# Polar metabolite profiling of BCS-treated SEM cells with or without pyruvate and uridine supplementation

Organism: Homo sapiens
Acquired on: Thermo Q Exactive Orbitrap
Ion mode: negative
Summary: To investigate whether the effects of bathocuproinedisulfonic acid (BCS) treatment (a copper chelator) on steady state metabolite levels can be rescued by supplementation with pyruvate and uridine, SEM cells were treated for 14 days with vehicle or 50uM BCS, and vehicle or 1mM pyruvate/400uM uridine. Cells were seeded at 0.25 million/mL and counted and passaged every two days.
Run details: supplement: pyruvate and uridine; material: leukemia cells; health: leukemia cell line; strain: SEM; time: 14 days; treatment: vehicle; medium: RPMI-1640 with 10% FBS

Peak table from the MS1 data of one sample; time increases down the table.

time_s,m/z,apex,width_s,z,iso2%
372,108.003,4.1e5,7,-,-
372,199.991,3.2e5,9,-,-
372,425.003,2.8e5,4,-,-
372,407.028,2.8e5,4,-,-
372,222.982,2.4e5,3,-,-
372,277.943,2.3e5,3,-,-
372,278.983,2.3e5,4,-,-
372,372.957,2.2e5,6,-,-
372,129.056,2.1e5,132,-,-
372,153.946,1.7e5,13,-,-
372,129.030,1.1e5,12,-,-
373,363.039,1.8e5,51,-,-
374,233.155,2.6e5,138,-,-
375,626.954,7.6e4,6,-,-
375,780.952,4.2e5,34,-,-
375,410.047,2.9e5,21,1,-
375,84.332,2.4e5,24,-,-
375,88.988,1.4e5,18,-,-
375,114.020,1.3e5,10,-,-
375,378.970,1.3e5,7,-,-
375,154.981,1.2e5,16,-,-
375,509.033,1.1e5,14,-,-
375,86.033,1.0e5,12,-,-
375,84.444,9.9e4,22,-,-
375,175.013,9.0e4,12,-,-
376,389.052,7.5e4,10,-,-
377,157.087,2.0e5,138,-,-
377,166.015,1.7e5,7,-,-
377,271.035,1.4e5,15,-,-
377,146.025,1.2e5,16,-,-
377,250.145,1.1e5,4,-,-
377,436.046,1.1e5,25,-,-
377,415.009,1.1e5,12,-,-
377,339.200,1.0e5,40,-,-
377,313.003,9.8e4,5,-,-
377,405.047,6.3e4,9,-,-
378,113.991,1.3e5,13,-,-
378,274.892,9.6e4,24,-,-
378,197.913,8.9e4,27,-,-
380,294.179,1.1e5,4,-,-
380,595.982,1.1e5,14,1,-
380,363.179,7.2e4,10,-,-
380,204.012,6.1e4,6,-,-
381,197.996,1.9e5,19,-,-
381,218.024,1.6e5,24,-,-
381,165.019,1.4e5,24,-,-
381,100.004,7.9e4,7,-,-
381,389.017,6.9e4,9,-,-
383,254.015,7.0e5,33,-,-
383,563.008,1.8e5,28,-,-
383,153.991,1.6e5,13,-,-
383,233.982,1.2e5,3,-,-
383,782.950,1.1e5,15,-,-
383,116.035,1.0e5,21,-,-
383,170.995,9.5e4,7,-,-
383,317.043,8.7e4,9,-,-
383,152.985,8.0e4,10,-,-
383,269.212,7.8e4,7,-,-
383,122.007,7.6e4,7,-,-
383,233.015,7.6e4,21,-,-
383,385.979,7.6e4,39,-,-
383,249.150,7.5e4,8,-,-
383,235.035,6.9e4,7,-,-
383,232.007,6.5e4,13,-,-
383,349.014,6.0e4,10,-,-
384,217.020,1.2e6,54,-,-
384,203.083,5.4e5,15,-,-
384,277.018,3.9e5,35,-,-
384,187.022,3.5e5,39,-,-
384,247.011,2.2e5,37,-,-
384,261.010,1.9e5,39,-,-
384,135.971,1.7e5,73,-,-
384,699.021,1.6e5,39,-,-
384,139.005,1.4e5,10,-,-
384,118.030,9.7e4,15,-,-
384,129.030,9.7e4,9,-,-
384,90.750,8.6e4,24,-,-
384,322.980,8.4e4,12,-,-
384,137.024,8.1e4,18,-,-
384,320.007,7.5e4,7,-,-
384,222.982,6.7e4,7,-,-
385,236.005,2.1e5,21,-,-
385,144.030,1.3e5,16,-,-
385,153.990,1.2e5,12,-,-
385,139.998,9.4e4,6,-,-
385,152.035,9.1e4,13,-,-
385,187.098,8.7e4,22,-,-
385,574.083,8.0e4,7,-,-
385,245.039,7.6e4,11,-,-
385,407.062,7.6e4,12,-,-
387,334.975,6.8e4,13,-,-
387,148.044,2.8e5,21,-,-
387,781.954,1.3e5,28,-,-
387,131.035,7.9e4,13,-,-
388,362.956,1.6e5,13,-,-
388,352.015,5.2e5,76,-,-
388,213.982,1.9e5,24,-,-
388,197.994,1.3e5,19,-,-
388,80.891,9.3e4,12,-,-
388,244.007,9.2e4,6,-,-
388,153.946,7.5e4,21,-,-
388,201.981,6.5e4,9,-,-
388,187.042,6.4e4,6,-,-
390,363.030,1.4e5,33,-,-
390,275.044,1.3e5,44,-,-
390,275.037,1.0e5,36,-,-
390,274.997,2.2e5,12,-,-
390,362.808,9.4e4,24,-,-
390,731.007,8.6e4,6,-,-
391,154.058,6.8e5,19,-,-
391,197.977,1.6e5,12,-,-
391,248.002,1.2e5,12,-,-
391,191.039,1.1e5,7,-,-
391,802.933,9.2e4,9,-,-
391,721.002,8.6e4,13,-,-
391,440.970,7.8e4,24,-,-
391,147.033,7.2e4,7,-,-
391,111.020,6.6e4,12,-,-
393,593.978,5.2e5,45,-,-
393,748.980,4.1e5,22,1,-
393,80.780,4.0e5,30,-,-
393,362.969,2.3e5,12,-,-
393,80.779,1.3e5,33,-,-
393,216.030,1.2e5,24,-,-
393,80.891,1.2e5,6,-,-
393,744.988,1.1e5,24,-,-
393,154.996,9.8e4,6,-,-
393,762.969,9.4e4,7,-,-
393,354.011,8.3e4,6,-,-
393,288.034,7.4e4,24,-,-
394,553.003,1.3e6,38,-,-
394,458.981,6.5e4,22,-,-
394,425.989,3.4e5,25,-,-
394,144.111,9.4e4,19,-,-
394,203.017,9.1e4,9,-,-
394,159.066,9.0e4,7,-,-
394,715.015,8.2e4,16,-,-
394,175.013,7.9e4,9,-,-
394,220.007,7.7e4,6,-,-
396,353.007,3.0e5,57,-,-
396,400.948,7.7e4,19,-,-
396,198.060,7.4e4,19,-,-
397,554.008,3.1e5,30,-,-
397,274.988,1.0e5,16,-,-
399,260.993,1.1e6,3,1,9
399,122.991,8.3e5,6,-,-
399,275.979,8.1e5,3,-,-
399,276.987,7.4e5,3,-,-
399,812.922,5.7e5,6,-,-
399,273.976,5.0e5,3,-,-
399,151.981,4.4e5,6,-,-
399,394.756,3.9e5,6,-,-
399,303.974,3.6e5,3,-,-
399,115.040,3.6e5,116,-,-
399,98.743,3.5e5,6,-,-
399,338.015,2.6e5,66,-,-
399,108.003,2.6e5,24,-,-
399,106.996,2.5e5,13,-,-
399,261.980,2.4e5,3,-,-
399,270.101,2.2e5,49,-,-
399,185.969,2.1e5,6,-,-
399,145.051,1.6e5,72,-,-
399,321.985,1.4e5,4,-,-
399,241.217,1.2e5,6,-,-
399,200.986,1.2e5,51,-,-
399,367.990,1.2e5,16,-,-
399,109.041,1.1e5,21,-,-
399,199.098,1.0e5,9,-,-
399,426.070,9.6e4,6,-,-
399,103.040,9.3e4,44,-,-
399,277.996,9.1e4,3,-,-
399,118.041,9.0e4,14,-,-
399,389.052,8.5e4,6,-,-
399,169.098,7.6e4,7,-,-
400,384.975,3.7e5,52,-,-
400,561.987,1.6e5,24,-,-
402,99.009,1.3e6,6,-,-
402,362.969,2.0e5,9,-,-
402,197.977,1.5e5,11,-,-
402,770.962,1.3e5,14,-,-
402,350.004,1.2e5,63,-,-
402,749.983,1.2e5,14,-,-
402,577.003,1.0e5,51,-,-
402,80.891,8.3e4,6,-,-
402,233.016,7.6e4,15,-,-
402,122.007,7.3e4,17,-,-
402,349.014,7.1e4,20,-,-
402,235.034,6.0e4,11,-,-
403,218.024,8.5e4,12,-,-
403,161.046,7.2e4,11,-,-
405,229.987,5.6e5,3,-,-
405,350.975,3.9e5,3,1,-
405,394.923,1.1e5,8,-,-
405,129.030,9.7e4,33,-,-
405,165.019,8.3e4,15,-,-
405,143.035,6.3e4,14,-,-
405,197.913,6.2e4,15,-,-
405,170.995,6.0e4,6,-,-
406,209.003,1.2e5,32,-,-
406,150.042,9.0e4,6,-,-
408,802.932,9.6e4,15,-,-
408,154.996,8.9e4,6,-,-
408,116.983,8.6e4,8,-,-
408,153.991,8.1e4,6,-,-
408,139.005,7.6e4,11,-,-
408,118.014,6.9e4,29,-,-
408,80.891,6.4e4,6,-,-
409,112.988,8.1e5,9,-,-
409,458.903,3.5e5,79,-,-
409,197.994,1.5e5,11,-,-
409,166.015,1.3e5,36,-,-
409,185.118,8.0e4,32,-,-
409,156.001,7.8e4,14,-,-
409,169.098,6.1e4,17,-,-
411,108.003,1.5e5,9,-,-
411,205.035,8.0e4,9,-,-
411,100.012,7.1e4,30,-,-
411,183.103,6.8e4,8,-,-
411,213.186,6.5e4,29,-,-
413,459.905,6.4e4,17,-,-
414,460.900,1.6e5,66,1,-
414,197.978,1.3e5,21,-,-
414,812.923,7.4e4,11,-,-
417,121.029,8.5e5,70,-,-
419,372.994,6.9e4,16,-,-
420,197.996,1.3e5,20,-,-
420,158.127,1.2e5,56,-,-
420,335.038,7.3e4,9,-,-
422,121.029,8.6e5,8,-,-
422,87.009,7.7e5,20,-,-
422,112.988,7.5e5,11,-,-
422,228.993,1.5e5,17,-,-
422,112.012,1.0e5,30,-,-
422,144.111,7.9e4,32,-,-
423,365.036,1.4e6,17,1,4
423,174.013,6.5e5,26,1,-
423,189.004,5.4e5,59,-,-
423,226.996,4.5e5,17,-,-
423,144.002,1.3e5,35,-,-
423,509.033,1.0e5,15,1,-
425,347.026,6.4e5,14,-,-
425,364.052,1.6e5,14,-,-
426,395.020,8.0e4,8,-,-
426,790.942,7.9e5,6,1,-
426,394.987,1.6e5,17,-,-
426,141.017,1.6e5,15,-,-
428,201.026,4.5e5,23,-,-
428,122.025,2.4e5,75,-,-
428,356.999,2.2e5,24,-,-
428,348.029,1.0e5,15,1,-
428,124.988,9.8e4,27,-,-
429,355.052,4.5e5,6,1,-
429,337.041,1.5e5,9,-,-
429,320.062,8.1e5,5,1,-
429,302.052,6.7e5,5,1,-
429,100.004,1.0e5,20,-,-
429,174.993,8.2e4,15,-,-
429,319.078,7.6e4,9,-,-
429,248.077,7.4e4,13,-,-
429,153.991,7.2e4,6,-,-
431,386.973,4.4e5,8,1,-
431,782.950,2.1e5,7,-,-
431,338.073,1.5e5,4,-,-
431,555.003,1.4e5,6,-,-
431,273.073,1.2e5,10,-,-
431,114.020,1.2e5,75,-,-
431,185.969,1.0e5,9,-,-
431,258.062,9.8e4,9,-,-
431,218.031,8.3e4,6,-,-
431,259.046,7.8e4,9,-,-
431,324.000,7.7e4,7,-,-
431,269.249,7.4e4,4,-,-
431,287.041,7.2e4,7,-,-
431,132.982,6.6e4,21,-,-
432,365.029,5.7e5,6,-,-
432,364.915,1.2e5,5,-,-
432,284.041,9.2e4,8,-,-
432,119.035,1.2e6,9,-,-
432,141.019,9.3e5,10,-,-
432,752.977,9.3e5,7,1,24
432,177.040,9.0e5,73,1,-
432,231.051,8.9e5,8,-,-
432,730.992,8.8e5,7,1,18
432,340.991,8.1e5,6,1,14
432,323.062,3.3e5,14,-,-
432,153.019,3.2e5,10,-,-
432,557.020,2.9e5,9,1,-
432,122.007,2.9e5,10,-,-
432,439.045,2.9e5,6,-,-
432,256.046,2.8e5,7,-,-
432,774.960,2.5e5,7,-,-
432,189.041,2.4e5,9,-,-
432,153.991,2.4e5,6,-,-
432,161.009,2.3e5,32,-,-
432,207.051,2.3e5,45,-,-
432,368.983,2.1e5,9,1,-
432,744.989,2.0e5,6,-,-
432,595.974,1.8e5,7,-,-
432,159.030,1.7e5,10,-,-
432,201.982,1.5e5,7,-,-
432,505.002,1.4e5,7,-,-
432,161.046,1.3e5,13,-,-
432,333.046,1.2e5,7,-,-
432,351.960,1.1e5,6,-,-
432,169.087,1.1e5,36,-,-
432,127.076,9.5e4,9,-,-
432,123.056,8.7e4,13,-,-
432,159.066,8.4e4,33,-,-
432,157.051,8.2e4,50,-,-
432,247.046,8.2e4,7,-,-
432,359.002,7.1e4,7,-,-
432,442.969,6.5e4,6,-,-
432,660.993,6.0e4,6,-,-
432,156.001,6.0e4,8,-,-
432,269.212,6.0e4,24,-,-
433,565.005,5.6e5,7,1,18
433,293.051,3.2e5,7,-,-
433,381.969,2.7e5,7,-,-
433,449.066,1.4e5,7,-,-
433,275.041,1.2e5,9,-,-
433,389.015,1.2e5,6,-,-
433,505.998,7.4e4,7,-,-
433,291.035,6.9e4,9,-,-
434,121.029,9.0e5,60,1,-
434,593.959,7.7e5,7,1,-
434,126.905,6.4e5,10,-,-
434,378.988,4.8e5,7,1,-
434,291.008,4.8e5,9,-,-
434,363.038,2.8e5,6,-,-
434,319.048,2.7e5,6,-,-
434,91.249,2.7e5,9,-,-
434,153.990,2.1e5,10,-,-
434,373.021,2.0e5,6,-,-
434,197.978,1.6e5,30,-,-
434,318.932,1.5e5,7,-,-
434,288.975,1.3e5,6,-,-
434,244.007,1.2e5,4,-,-
434,109.041,1.1e5,19,-,-
434,185.082,1.1e5,36,-,-
434,74.025,1.1e5,12,-,-
434,124.004,9.8e4,9,-,-
434,205.035,9.6e4,15,-,-
434,389.052,9.3e4,7,-,-
434,125.024,7.8e4,7,-,-
434,229.083,7.2e4,10,-,-
434,185.987,6.8e4,24,-,-
434,201.040,6.2e4,6,-,-
434,139.999,6.0e4,9,-,-
435,368.991,1.8e5,10,-,-
435,431.095,1.2e5,9,-,-
435,533.984,1.2e5,9,-,-
435,571.017,9.3e4,7,-,-
435,457.056,7.2e4,9,-,-
435,116.072,1.3e6,12,-,-
435,518.963,1.3e6,8,1,14
435,120.999,9.2e5,10,-,-
435,493.064,8.2e5,7,-,-
435,142.015,5.3e5,10,-,-
435,115.004,5.1e5,10,-,-
435,153.067,3.4e5,10,-,-
435,292.011,3.2e5,9,-,-
435,485.078,3.0e5,6,-,-
435,126.020,2.6e5,10,-,-
435,165.067,2.5e5,12,-,-
435,171.066,2.3e5,60,-,-
435,116.035,2.2e5,16,-,-
435,564.009,1.6e5,6,-,-
435,425.003,1.4e5,10,-,-
435,387.821,1.3e5,13,-,-
435,201.113,1.3e5,21,-,-
435,191.009,1.3e5,6,-,-
435,274.481,1.2e5,8,-,-
435,232.054,1.1e5,7,-,-
435,151.051,1.0e5,7,-,-
435,293.997,9.3e4,13,-,-
435,335.059,9.1e4,68,-,-
435,651.091,8.9e4,6,-,-
435,306.026,8.7e4,4,-,-
435,318.051,8.0e4,4,-,-
435,353.976,7.4e4,10,-,-
435,125.006,7.1e4,9,-,-
435,549.969,7.0e4,9,-,-
435,389.819,7.0e4,9,-,-
435,422.062,6.0e4,13,-,-
436,294.993,2.8e5,13,-,-
436,492.066,1.4e5,7,-,-
437,112.988,6.8e5,7,-,-
437,423.059,2.1e5,16,-,-
437,334.990,2.1e5,8,-,-
437,579.001,2.1e5,10,1,32
437,151.026,2.0e5,7,-,-
437,187.025,1.8e5,10,-,-
437,143.071,1.7e5,125,-,-
437,280.069,1.5e5,9,-,-
437,197.046,1.0e5,7,-,-
437,149.045,1.0e5,9,-,-
437,159.997,9.8e4,6,-,-
437,127.040,7.4e4,15,-,-
437,118.014,7.4e4,6,-,-
438,380.986,1.3e6,18,1,-
